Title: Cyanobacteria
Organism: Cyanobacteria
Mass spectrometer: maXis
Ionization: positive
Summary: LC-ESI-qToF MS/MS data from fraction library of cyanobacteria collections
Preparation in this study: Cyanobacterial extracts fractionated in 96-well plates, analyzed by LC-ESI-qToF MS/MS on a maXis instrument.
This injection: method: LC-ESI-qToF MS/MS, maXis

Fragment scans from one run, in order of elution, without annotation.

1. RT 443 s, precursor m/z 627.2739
strong (>30%): 627.282 625.266 547.366
medium (5-30%): 624.413 618.865 611.465 611.263 609.270 589.254 554.788 550.374 548.355 544.922 529.606 517.318 425.912 423.120 399.155 383.232 337.274 270.195 262.177 229.069 187.045 174.150 141.091 123.079 121.107

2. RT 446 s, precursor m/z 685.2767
strong (>30%): 606.370 605.368
medium (5-30%): 683.431 682.300 681.437 629.294 627.277 609.264 608.380 606.741 596.115 559.233 546.357 545.345 487.342 487.304 429.271 413.170 393.260 377.341 360.178 327.154 312.912 275.198 271.099 260.136 164.116
weak (<5%): 295.135

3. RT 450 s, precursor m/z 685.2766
strong (>30%): 606.367 605.367
medium (5-30%): 683.446 682.310 681.452 665.470 628.948 627.245 610.264 609.271 607.371 555.183 549.453 546.337 545.343 529.353 484.299 425.355 385.265 374.297 315.155 309.188 221.980 215.148 183.068 179.062 149.095 95.085

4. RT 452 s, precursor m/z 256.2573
strong (>30%): 254.251 254.075 252.947 252.143 240.141 238.113 237.113 231.141 226.106 216.121 212.140 210.794 205.194 201.100 198.927 178.992 178.218 171.077 161.103 157.101 151.156 149.011 144.141 135.111 128.917 128.113 122.022 114.103

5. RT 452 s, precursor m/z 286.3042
strong (>30%): 284.327 284.228 279.949 269.299 268.301 266.290 264.179 263.119 262.152 242.891 220.934 190.164 171.919 163.110 161.131 159.113 144.098 134.049 111.119 107.088 105.919 90.986
medium (5-30%): 284.291 269.159

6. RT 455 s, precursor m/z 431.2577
strong (>30%): 403.269 397.341 395.418 386.268 385.263 384.324 347.247 333.231 329.233 315.221 311.233 297.210 279.205 226.956 161.103 112.989
medium (5-30%): 429.351 410.310 409.299 404.279 386.106 328.801 319.221 295.193 239.057 203.799 165.127 110.970

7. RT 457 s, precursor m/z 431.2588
strong (>30%): 429.332 413.327 403.271 386.271 385.268 363.141 329.237 298.209 297.211 279.199 269.087 232.122 226.952 112.993 110.976
medium (5-30%): 411.286 405.295 401.106 385.742 385.003 373.688 368.264 367.264 347.308 249.137 154.978 131.004 98.974

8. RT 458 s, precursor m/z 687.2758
strong (>30%): 611.273 609.275 605.366 529.347 369.295
medium (5-30%): 685.279 609.351 606.375 555.309 546.359 545.339 533.217 530.359 490.569 487.299 471.343 445.291 432.268 370.293 351.083 282.900 280.255 239.173 223.168 207.023 191.112 175.089 133.104

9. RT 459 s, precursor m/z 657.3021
strong (>30%): 655.317
medium (5-30%): 655.444 655.404 654.207 653.908 621.378 617.490 603.294 576.397 575.392 480.831 369.296 137.057 111.043
weak (<5%): 616.339 592.185 577.402 546.317 501.014 485.767 413.307 375.699 366.280 301.104 276.179 171.113 165.124 163.807

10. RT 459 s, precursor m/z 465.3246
strong (>30%): 465.330
medium (5-30%): 462.265 429.275 428.978 421.340 391.222 289.134 275.029 225.036 179.131 138.096
weak (<5%): 459.821 448.407 448.340 447.367 446.441 434.147 422.163 417.274 387.041 370.881 335.197 333.705 294.810 246.965 244.202 136.052 128.059

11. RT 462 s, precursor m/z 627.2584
strong (>30%): 625.268 545.343
medium (5-30%): 624.422 619.251 611.265 610.269 609.282 608.482 605.422 601.525 547.361 546.349 512.249 489.208 426.056 419.231 373.711 370.314 369.294 353.301 317.757 277.231 267.112 264.269 243.092 181.120 165.129 110.093

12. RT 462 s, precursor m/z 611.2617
strong (>30%): 609.274 529.350
medium (5-30%): 609.086 569.283 554.460 537.315 532.351 530.346 528.329 527.327 514.324 511.337 447.270 443.825 439.688 376.865 370.300 369.292 347.256 270.168 263.120 252.263 245.148 221.148 148.062 141.089 127.111 61.921

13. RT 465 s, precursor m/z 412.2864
strong (>30%): 412.292 376.317
medium (5-30%): 410.766 410.306 410.266 409.061 402.706 399.211 393.319 392.342 386.328 377.323 369.342 365.275 360.211 331.224 325.697 314.110 304.679 299.194 273.164 250.172 249.156 189.158 187.113 169.099 131.086 105.067

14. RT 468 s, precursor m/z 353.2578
strong (>30%): 346.203 338.337 336.296 332.129 331.734 331.318 321.329 313.118 311.951 296.292 296.175 288.920 276.778 274.174 273.162 266.205 264.273 264.154 247.187 234.116 226.217 220.125 218.171 208.178 203.067 199.149 197.015 113.081

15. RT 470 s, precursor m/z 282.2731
strong (>30%): 282.277
medium (5-30%): 280.270 265.251 265.174 261.186 257.184 248.245 247.238 240.228 239.935 232.131 226.215 184.166 177.161 165.161 149.135 143.087 135.117 128.107 127.105 125.101 124.086 122.112 114.093 111.115 107.018 95.093 75.079

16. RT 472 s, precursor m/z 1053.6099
strong (>30%): 1047.515 1041.436 909.324 848.690 818.368 733.401 693.201 692.186 691.204 650.208 643.425 615.281 613.298 569.231 534.275 469.301 469.211 449.407 429.250 385.206 343.908 318.684 307.154 299.142 299.115 279.177 207.917 195.061

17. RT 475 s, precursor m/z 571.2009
strong (>30%): 535.236 500.262 499.258
medium (5-30%): 569.343 537.237 536.239 533.768 527.999 501.266 499.353 476.702 359.229 357.247 340.097 329.074 313.277 302.698 275.164 273.219 245.229 222.140 215.110 212.990 175.148 133.099 120.077 116.057 65.080

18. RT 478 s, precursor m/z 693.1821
strong (>30%): 691.198 611.273 530.351 529.352
medium (5-30%): 691.453 691.291 690.209 689.293 689.203 683.115 628.423 612.273 610.272 609.278 531.356 445.297 442.291 381.244 374.215 369.294 245.145 223.891 222.998 220.928 217.114 191.150 151.071 110.955

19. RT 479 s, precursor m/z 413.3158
strong (>30%): 393.327 390.868 377.327 375.303 373.249 371.230 365.412 364.086 354.713 346.255 335.660 320.359 311.245 301.280 297.087 295.248 253.114 248.133 243.133 237.214 227.095 221.085 143.082 134.102 121.067 109.099 105.074 97.065

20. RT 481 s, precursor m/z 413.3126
strong (>30%): 411.323 396.290 393.320 391.656 376.317 374.423 373.873 369.675 365.318 364.310 354.223 347.705 340.187 331.227 324.126 323.126 314.195 313.125 294.238 281.073 280.746 213.127 205.126 193.129 182.127 175.088 145.107 144.091

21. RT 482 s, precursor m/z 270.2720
strong (>30%): 258.143 247.128 229.230 228.928 228.232 215.020 210.950 192.239 172.941 166.948 159.033 158.969 137.097 135.049 119.070 91.055

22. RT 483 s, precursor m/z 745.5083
strong (>30%): 743.503 721.945 716.894 635.750 611.284 507.195 501.323 459.262 455.211 450.210 446.207 444.199 413.268 384.329 383.316 381.295 376.340 373.262 362.842 360.888 315.272 305.176 295.197 262.097 257.149 239.060 140.075 122.841

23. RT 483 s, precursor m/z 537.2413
strong (>30%): 501.275
medium (5-30%): 503.276 502.280
weak (<5%): 535.310 534.331 525.781 510.194 505.283 499.898 489.979 481.404 472.016 470.251 402.227 387.214 380.103 362.660 362.251 349.125 209.035

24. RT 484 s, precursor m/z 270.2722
strong (>30%): 242.922 234.226 230.141 229.160 228.224 220.160 205.254 201.095 194.870 190.052 169.100 141.125 133.102 45.043

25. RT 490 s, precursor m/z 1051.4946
strong (>30%): 539.247 538.257 537.252
medium (5-30%): 609.267 540.252
weak (<5%): 981.062 795.342 742.278 612.302 611.267 602.403 544.329 541.249 537.163 535.953 502.273 501.267 482.858 233.157 173.009 61.981

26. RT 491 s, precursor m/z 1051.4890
strong (>30%): 539.249 537.250
medium (5-30%): 611.265 609.275 596.689 540.252 539.445 538.252 501.271 495.302 475.414 463.340 426.739 400.943 389.198 355.175 324.212 307.098 284.298 167.105
weak (<5%): 767.360 692.202 612.397 593.373 539.320 466.340 416.201 151.002

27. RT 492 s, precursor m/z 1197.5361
strong (>30%): 612.283 611.272 610.278 609.274
medium (5-30%): 1000.931 883.706 871.666 808.447 789.130 766.963 751.149 703.375 663.343 637.874 630.291 614.285 613.268 609.458 538.261 537.242 532.363 511.710 484.277 458.657 395.315 369.285 199.172 173.098

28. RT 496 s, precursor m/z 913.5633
strong (>30%): 554.256 553.251
medium (5-30%): 886.470 820.145 797.527 729.277 726.372 702.888 672.183 611.288 587.438 587.221 584.446 563.027 555.262 501.464 498.340 471.157 446.374 424.890 423.238 416.859 383.312 344.228 332.216 300.138 262.113 203.070

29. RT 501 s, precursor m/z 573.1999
strong (>30%): 571.212
medium (5-30%): 571.356 537.239 536.238 535.234
weak (<5%): 571.455 570.899 565.339 559.500 553.668 547.573 547.338 539.877 539.246 538.241 528.828 501.281 442.317 425.333 413.294 388.290 313.253 257.101 251.960 210.112 133.091 123.079 109.105

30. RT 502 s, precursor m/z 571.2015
strong (>30%): 537.233 535.235
medium (5-30%): 538.237 536.238 499.260
weak (<5%): 569.290 539.240 504.209 250.250
